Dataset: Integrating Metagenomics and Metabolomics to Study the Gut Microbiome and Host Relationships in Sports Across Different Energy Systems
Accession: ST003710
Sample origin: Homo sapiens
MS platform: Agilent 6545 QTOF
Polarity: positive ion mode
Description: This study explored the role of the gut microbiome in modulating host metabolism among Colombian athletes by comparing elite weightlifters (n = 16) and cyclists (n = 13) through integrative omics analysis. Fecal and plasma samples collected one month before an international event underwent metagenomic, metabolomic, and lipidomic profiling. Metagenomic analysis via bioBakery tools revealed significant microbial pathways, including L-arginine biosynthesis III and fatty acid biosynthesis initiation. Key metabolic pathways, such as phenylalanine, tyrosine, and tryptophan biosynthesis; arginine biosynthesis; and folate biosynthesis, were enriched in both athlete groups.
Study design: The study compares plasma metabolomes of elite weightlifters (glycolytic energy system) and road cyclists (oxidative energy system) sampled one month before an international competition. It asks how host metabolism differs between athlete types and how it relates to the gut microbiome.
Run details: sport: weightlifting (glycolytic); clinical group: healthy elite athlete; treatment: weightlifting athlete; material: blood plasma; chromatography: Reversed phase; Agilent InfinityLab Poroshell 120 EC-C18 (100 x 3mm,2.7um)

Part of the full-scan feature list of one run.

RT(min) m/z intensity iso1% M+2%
11.43 780.554 3.9e3 - -
11.43 804.552 3.2e3 56 -
11.43 437.375 2.8e3 40 -
11.43 634.291 2.6e3 40 -
11.43 555.291 2.0e3 - -
11.43 372.310 1.8e3 - -
11.43 1041.685 1.5e3 - -
11.45 568.338 8.4e3 - -
11.45 506.360 2.7e3 - -
11.45 327.078 2.1e3 - -
11.45 645.272 2.1e3 - -
11.45 346.009 1.5e3 - -
11.46 184.099 2.1e3 - -
11.46 109.101 1.3e3 - -
11.48 592.340 4.5e3 - -
11.48 605.310 3.1e3 - -
11.48 669.271 1.7e3 - -
11.48 93.956 1.3e3 - -
11.50 75.946 6.0e3 - -
11.50 209.154 1.9e3 - -
11.50 413.305 1.8e3 - -
11.51 338.342 4.2e3 - -
11.51 224.128 3.6e3 - -
11.51 179.144 2.3e3 - -
11.51 344.353 2.2e3 - -
11.51 474.359 1.8e3 - -
11.51 239.164 1.6e3 - -
11.51 105.070 1.4e3 - -
11.53 119.086 2.5e3 - -
11.53 256.300 1.5e3 - -
11.53 344.316 1.3e3 - -
11.56 211.133 4.3e3 - -
11.56 281.248 1.6e3 - -
11.56 102.947 1.5e3 - -
11.56 137.096 1.3e3 - -
11.58 191.086 4.0e3 - -
11.58 302.019 2.4e3 - -
11.58 149.060 1.5e3 - -
11.58 393.242 1.3e3 - -
11.60 476.275 5.1e3 - -
